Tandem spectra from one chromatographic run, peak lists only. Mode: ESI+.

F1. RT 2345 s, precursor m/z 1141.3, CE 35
339.2 5
488.2 14
571.8 8
674.4 11
681.0 25
686.0 21
752.4 11
766.4 24
775.2 19
792.3 19
847.3 9
850.2 16
862.5 6
914.5 8
967.7 100
969.3 18
975.5 11
1004.2 19
1022.8 14
1036.9 11
1044.2 15
1055.4 50
1059.7 90
1065.5 36
1088.5 29
1089.5 31
1091.1 60
1093.4 14
1097.1 32
1105.5 65
1114.5 76
1115.3 16
1125.0 29
1126.0 10
1132.0 42

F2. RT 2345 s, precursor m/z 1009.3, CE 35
460.9 9
465.8 5
474.4 11
510.0 11
565.5 28
761.3 11
835.6 29
877.4 29
900.4 10
923.4 26
943.7 43
945.2 15
947.1 10
961.9 88
965.1 77
965.7 12
983.7 49
988.2 100
991.4 58
992.1 30

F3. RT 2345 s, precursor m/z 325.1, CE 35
191.0 13
268.1 16
269.2 4
307.1 100

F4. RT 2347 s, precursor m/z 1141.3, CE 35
332.0 26
339.0 21
347.0 37
389.2 35
470.7 17
501.0 33
577.2 17
609.1 37
641.1 24
665.1 28
697.9 18
716.5 17
808.2 23
816.9 20
855.8 19
961.1 18
966.1 19
979.1 53
995.2 18
1001.3 51
1008.7 28
1031.9 37
1033.5 25
1060.5 26
1076.1 23
1077.9 33
1087.1 40
1087.7 93
1092.1 81
1099.4 59
1106.7 53
1109.2 31
1115.0 93
1120.0 82
1123.7 100
1124.6 44

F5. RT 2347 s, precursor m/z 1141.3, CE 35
686.3 21
716.3 28
768.4 15
809.3 9
818.5 10
929.4 9
957.2 26
968.6 11
984.5 21
1025.6 47
1036.8 6
1069.0 8
1074.5 24
1082.6 16
1085.3 25
1089.1 37
1095.4 40
1098.3 31
1099.6 8
1100.2 45
1102.9 99
1105.2 100
1109.2 35
1115.6 41
1122.8 46
1126.8 11
1131.2 33

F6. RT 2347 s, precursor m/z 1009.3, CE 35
331.8 30
359.3 11
361.4 7
376.4 9
622.6 5
665.5 15
666.3 14
691.9 25
742.5 12
745.6 4
798.4 26
804.5 27
847.3 5
896.5 27
906.0 7
911.5 14
940.4 31
947.6 14
965.2 100
990.3 19
991.1 33
993.0 11
993.8 20
997.6 41
998.3 88
999.1 17

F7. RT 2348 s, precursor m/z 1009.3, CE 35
370.0 11
413.4 12
414.3 24
445.3 14
509.2 9
563.1 13
625.5 6
665.3 17
686.5 14
709.7 8
716.2 15
762.2 16
781.7 5
792.4 18
796.5 12
797.3 16
804.3 16
828.3 8
877.7 31
917.0 19
934.6 7
946.4 19
948.6 14
949.5 14
950.9 8
971.5 100
972.5 22
976.7 44
981.3 60
983.7 36
987.7 97
991.3 16
997.8 60

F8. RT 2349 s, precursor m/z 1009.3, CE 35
659.1 31
803.2 14
832.1 20
835.0 10
848.0 6
860.1 19
887.1 39
899.3 21
966.3 6
973.4 100
974.2 30
976.3 53
978.5 66
982.2 69
992.5 30
994.4 41
1009.5 37

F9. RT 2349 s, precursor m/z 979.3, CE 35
356.8 8
493.4 6
521.3 8
528.4 11
608.3 13
778.6 12
801.9 5
842.3 22
878.5 4
893.3 38
899.7 29
912.9 6
917.2 48
930.4 10
947.6 6
950.2 73
956.0 21
961.5 14
964.1 13
966.2 100

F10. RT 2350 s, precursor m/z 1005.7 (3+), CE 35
863.1 6
914.8 10
920.6 16
926.3 33
951.6 15
956.3 7
957.1 10
959.9 9
963.8 8
966.0 21
968.4 14
969.5 50
970.9 7
971.6 11
975.2 60
976.0 6
979.4 6
981.0 67
982.4 6
985.3 36
988.3 34
988.9 51
990.2 9
991.0 65
994.4 100
1212.0 8
1294.1 11
1302.2 7
1302.9 7
1388.9 8
1418.4 9
1426.1 7
1427.1 10
1435.7 13
1443.7 7
1451.6 6

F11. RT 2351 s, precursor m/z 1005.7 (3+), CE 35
914.8 10
920.2 27
926.2 36
950.9 15
951.8 10
957.0 12
960.0 12
962.0 11
965.4 15
967.6 10
968.8 22
969.5 36
971.3 17
974.9 80
975.8 14
979.2 11
980.8 59
982.1 22
985.1 38
988.3 100
989.1 20
990.6 58
991.2 25
993.5 15
994.2 96
1211.6 13
1293.9 16
1302.2 13
1303.2 18
1369.0 11
1389.1 11
1395.2 11
1426.2 14
1435.1 14
1435.8 10
1443.9 15

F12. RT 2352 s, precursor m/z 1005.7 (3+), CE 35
920.7 19
926.4 25
945.6 8
951.3 15
954.9 6
956.9 9
960.2 6
962.0 7
963.2 8
966.0 14
968.8 10
969.7 32
971.2 17
972.1 6
975.3 46
976.3 8
979.6 8
980.9 38
981.5 13
982.4 8
985.0 23
985.8 6
988.5 63
990.9 55
991.7 8
994.3 100
1212.2 7
1294.3 11
1302.3 11
1303.2 11
1380.3 6
1389.0 7
1418.2 7
1426.8 10
1443.2 7
1444.1 8

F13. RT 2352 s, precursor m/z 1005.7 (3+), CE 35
914.6 7
920.7 14
925.9 11
926.7 33
945.7 9
951.8 10
957.2 10
960.2 12
962.3 9
966.1 23
968.4 12
969.5 43
970.4 12
971.7 19
975.1 53
975.8 26
979.7 10
981.1 50
981.7 13
982.6 11
983.5 11
985.3 35
988.4 37
989.0 55
990.1 10
991.0 81
993.9 20
994.6 100
1294.4 10
1302.4 8
1303.0 8
1418.5 8
1427.0 12
1435.1 11
1436.1 8
1444.1 10

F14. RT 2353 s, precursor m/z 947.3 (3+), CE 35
890.1 10
897.4 11
898.1 12
899.1 23
900.8 20
903.4 35
905.1 22
906.5 21
908.3 9
909.5 11
912.6 40
914.7 14
920.5 9
926.7 23
930.0 21
932.6 81
936.1 74
1113.6 11
1187.3 12
1188.2 17
1226.1 21
1243.3 18
1274.1 12
1283.0 24
1283.9 15
1290.1 11
1291.0 11
1299.9 12
1304.5 10
1308.2 18
1308.9 9
1347.5 23
1348.5 27
1356.6 100
1357.5 45
1363.7 10

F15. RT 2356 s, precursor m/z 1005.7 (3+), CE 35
914.8 17
920.4 34
926.2 29
945.8 14
949.0 9
951.2 21
954.4 10
956.8 10
962.2 20
963.4 12
965.2 10
965.9 16
969.4 52
970.3 9
971.4 22
975.0 74
976.3 8
980.9 62
982.4 16
984.9 31
988.2 63
988.8 52
990.8 96
993.6 8
994.2 100
1211.5 12
1285.6 9
1293.7 12
1302.4 11
1303.2 17
1377.3 9
1395.7 9
1426.5 11
1427.2 8
1434.3 11
1435.3 16

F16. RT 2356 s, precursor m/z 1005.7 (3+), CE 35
914.7 10
920.3 12
926.2 37
945.8 9
951.6 14
954.6 9
956.6 7
960.0 12
962.1 12
963.6 13
966.0 28
969.1 31
969.8 34
971.2 9
971.9 14
975.2 73
981.0 80
985.1 26
985.8 9
988.8 93
990.9 72
993.7 9
994.4 100
1212.1 9
1294.6 9
1303.0 8
1380.3 7
1388.7 8
1418.1 11
1426.3 8
1427.1 8
1434.7 10
1436.3 8
1443.4 9
1444.4 7
1451.8 11

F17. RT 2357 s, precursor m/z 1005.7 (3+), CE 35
901.8 7
920.5 16
926.3 42
945.7 11
951.3 8
957.0 11
960.3 16
962.2 14
963.3 9
964.1 13
966.0 20
968.3 11
969.5 55
971.4 12
972.0 9
974.5 8
975.4 72
979.7 10
981.1 80
982.6 6
984.8 17
985.5 27
986.2 6
988.6 85
989.4 23
991.0 70
993.8 17
994.5 100
1211.7 14
1293.6 8
1294.5 9
1302.6 14
1303.4 8
1426.7 17
1427.4 6
1444.6 8

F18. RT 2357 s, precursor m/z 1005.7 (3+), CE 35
914.5 15
920.3 26
926.1 20
945.8 13
951.3 14
956.6 14
959.7 8
961.9 12
963.6 10
964.9 14
965.7 13
967.8 10
969.1 27
971.2 16
975.1 42
979.0 8
980.8 33
982.1 9
984.9 39
988.4 100
990.6 62
994.0 84
1202.8 9
1211.6 13
1228.4 8
1294.2 13
1302.6 35
1309.9 11
1314.1 12
1359.8 9
1379.7 11
1415.5 9
1426.4 14
1434.2 9
1435.1 12
1443.7 12

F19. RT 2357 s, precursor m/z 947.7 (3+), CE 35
889.6 13
897.1 10
898.1 13
899.0 16
901.0 28
903.2 24
904.9 21
906.3 13
907.0 35
909.5 14
912.5 30
913.3 12
926.6 23
930.4 22
932.4 54
933.1 21
935.6 44
936.3 35
1056.9 11
1187.5 25
1188.3 11
1225.7 11
1226.5 20
1251.5 21
1283.1 35
1284.0 20
1290.6 15
1300.0 15
1307.7 16
1308.6 27
1339.1 10
1347.2 17
1348.1 40
1356.3 52
1357.1 100
1364.1 10

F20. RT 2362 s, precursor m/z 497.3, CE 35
144.1 4
249.3 7
315.1 5
316.9 5
333.1 5
335.2 12
336.3 10
354.6 6
363.2 29
382.3 7
384.2 20
385.4 5
389.1 9
424.4 45
425.1 10
429.4 12
431.2 17
433.2 19
434.9 8
438.3 100
443.4 23
447.2 55
450.1 4
453.2 13
458.1 23
459.9 5
460.9 14
461.6 25
472.8 5
473.6 26
475.0 21
479.3 57
483.1 36
488.3 42
489.2 9

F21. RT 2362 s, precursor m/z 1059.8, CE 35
731.2 11
754.1 16
857.5 11
922.8 9
934.3 9
950.6 8
964.1 11
968.3 10
983.1 9
990.9 11
1008.1 10
1014.6 9
1015.7 14
1017.1 10
1017.9 9
1020.6 12
1023.0 9
1025.8 12
1027.0 21
1027.7 13
1028.5 13
1029.6 17
1032.2 25
1033.8 17
1034.7 20
1035.5 15
1037.6 15
1038.7 24
1040.1 31
1041.4 40
1042.4 49
1043.8 100
1045.1 40
1046.2 60
1047.1 19
1047.9 9

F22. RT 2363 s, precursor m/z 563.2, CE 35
206.9 22
224.9 17
291.8 13
314.0 36
315.3 51
344.1 17
360.2 13
367.0 13
385.5 13
386.2 19
387.2 36
391.8 13
400.2 19
415.0 16
428.5 17
431.2 31
433.3 25
438.3 12
448.1 13
474.6 29
475.7 27
477.3 14
482.5 35
485.0 23
487.9 22
494.5 16
495.5 17
503.5 37
504.2 14
529.3 18
530.6 24
544.2 26
545.2 100
546.8 17
552.3 21
553.8 39

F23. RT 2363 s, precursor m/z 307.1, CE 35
98.9 23
133.0 12
173.0 17
190.5 4
191.1 58
209.0 100
227.0 12
289.0 43
292.0 5

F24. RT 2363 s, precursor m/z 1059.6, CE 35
704.3 15
731.1 26
754.0 10
754.6 14
860.1 13
871.2 10
895.9 14
955.4 12
964.5 10
990.2 18
995.1 10
1002.3 17
1011.5 20
1013.5 10
1017.9 17
1022.7 31
1023.7 33
1024.8 23
1026.2 29
1027.0 12
1028.6 32
1029.7 29
1031.2 20
1032.1 22
1033.0 17
1034.5 22
1036.2 23
1037.3 11
1038.8 45
1039.9 58
1041.4 22
1042.3 38
1043.7 100
1044.9 46
1046.4 68
1047.7 19

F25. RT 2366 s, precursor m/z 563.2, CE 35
207.2 35
225.0 38
263.6 13
314.2 100
315.1 54
317.5 11
335.3 13
386.2 32
387.0 32
393.3 12
398.3 21
399.7 13
400.3 19
401.3 13
410.2 12
415.3 13
431.1 21
450.5 13
466.0 19
473.0 15
496.1 17
497.0 12
498.1 13
503.4 12
513.5 18
518.2 14
521.4 17
526.3 11
527.3 23
528.6 16
530.3 29
531.2 11
544.2 40
545.3 29
547.9 35
553.7 15

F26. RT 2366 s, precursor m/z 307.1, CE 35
98.8 27
133.0 14
173.1 15
191.0 67
209.0 100
227.0 14
289.0 33
292.0 6

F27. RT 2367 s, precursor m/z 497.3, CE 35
166.2 5
248.4 9
252.3 5
265.0 9
274.2 11
282.2 10
318.3 8
323.1 6
341.9 4
350.4 5
363.3 15
371.1 5
387.1 11
399.3 12
407.3 11
408.2 6
416.0 11
424.4 65
425.2 6
426.0 6
438.5 100
439.2 5
443.1 19
445.8 8
447.2 34
447.8 24
451.2 10
452.4 17
461.4 15
469.2 7
474.1 9
479.1 45
480.7 10
481.5 5
482.3 11
488.2 14

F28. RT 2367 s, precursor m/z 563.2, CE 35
188.9 15
207.0 16
224.9 12
298.0 16
315.1 12
321.1 11
356.0 15
379.2 23
386.2 30
388.4 21
399.1 15
401.1 12
402.4 20
409.4 23
417.0 13
425.5 12
451.2 10
476.7 10
477.3 13
480.5 10
494.7 19
520.7 19
523.9 10
527.2 10
528.7 18
534.0 20
534.8 11
541.0 15
545.1 29
546.1 100
546.8 37
548.1 10
550.2 17
552.2 16
553.0 17
554.8 23

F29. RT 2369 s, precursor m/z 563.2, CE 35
171.0 11
191.9 6
207.0 100
225.0 15
229.3 8
255.2 9
286.3 8
303.3 7
314.3 38
315.3 32
316.2 18
333.3 7
338.7 7
351.1 22
375.1 8
387.0 62
399.0 6
401.0 10
431.0 9
433.9 10
447.5 19
459.4 7
470.4 7
477.5 9
489.2 7
490.4 6
506.6 7
508.2 9
519.1 7
527.5 12
529.3 8
531.2 7
544.6 14
545.3 68
546.1 9
552.2 9

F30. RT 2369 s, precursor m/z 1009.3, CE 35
317.3 12
332.2 29
347.1 44
357.1 11
464.6 33
508.7 18
523.1 17
563.0 25
618.8 39
652.3 18
680.9 38
697.6 16
743.6 27
788.6 22
833.5 13
846.9 24
847.5 25
858.6 16
865.3 14
900.0 51
949.2 100
951.6 14
952.4 31
971.2 54
974.3 23
990.9 97
991.7 29
992.4 20
993.3 65

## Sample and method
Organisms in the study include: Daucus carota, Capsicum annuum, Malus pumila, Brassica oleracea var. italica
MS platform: LTQ-FT (Thermo Fisher Scientific)
Sample: isolate: KDRI2022_SE62_KP013; tissue: shoot; organism: Spinacia oleracea
Data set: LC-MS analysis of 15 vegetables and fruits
